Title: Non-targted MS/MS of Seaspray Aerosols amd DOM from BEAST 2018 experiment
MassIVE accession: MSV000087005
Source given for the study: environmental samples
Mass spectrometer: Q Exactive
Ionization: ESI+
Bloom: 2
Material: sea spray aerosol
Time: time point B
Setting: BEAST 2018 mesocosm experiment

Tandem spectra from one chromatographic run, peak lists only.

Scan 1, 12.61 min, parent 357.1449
strong (>30%): 297.0926 357.1453
medium (5-30%): 159.0646 237.0727 316.1030 327.1758
weak (<5%): 83.0851 91.8655 185.1524 297.1645 315.0993

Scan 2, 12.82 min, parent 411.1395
strong (>30%): 198.9634 242.9531 327.0465 411.1392
medium (5-30%): 107.0848 120.9653 179.1418 233.0899 343.1289 370.1468
weak (<5%): 219.1344 283.0572

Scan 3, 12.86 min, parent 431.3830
strong (>30%): 90.9760 158.9630 226.9500 431.3831

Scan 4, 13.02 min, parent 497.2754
strong (>30%): 497.2786
medium (5-30%): 371.1605 441.2188
weak (<5%): 79.0454 91.8694 142.9374 258.0526 296.3263 320.2068 357.1442 363.8441 385.1552 451.1515 493.5364

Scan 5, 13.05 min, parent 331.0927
strong (>30%): 331.0955
medium (5-30%): 124.9366 218.9779
weak (<5%): 200.9673 219.1726 230.1890

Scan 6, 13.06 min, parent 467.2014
strong (>30%): 198.9632 355.0773 467.2017
medium (5-30%): 242.9529 311.0877 385.1757
weak (<5%): 331.1015 358.1478 399.1534 399.1959

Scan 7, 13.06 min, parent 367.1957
strong (>30%): 124.9366 255.0715 367.1961
medium (5-30%): 142.9470

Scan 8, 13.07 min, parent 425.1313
strong (>30%): 90.9761 357.1447
medium (5-30%): 220.9332 288.9201 367.1961 384.1951

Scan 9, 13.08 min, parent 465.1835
strong (>30%): 397.1969
medium (5-30%): 329.1133

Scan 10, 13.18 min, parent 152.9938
strong (>30%): 89.0014 98.0066 111.9675 112.0171 129.9780
medium (5-30%): 79.9960 88.0037 88.9518 97.0088 100.0137 101.0106 111.0195 115.9632 117.9586 118.9665 135.9691 140.9745 152.9939

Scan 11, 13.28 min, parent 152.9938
strong (>30%): 89.0014 98.0066 111.9676 112.0171 117.9586 129.9780
medium (5-30%): 79.9961 88.0036 88.9518 97.0089 100.0138 101.0103 106.9623 109.0189 111.0195 115.9633 118.9666 135.9692 140.9745 152.9939
weak (<5%): 110.0159 130.0156
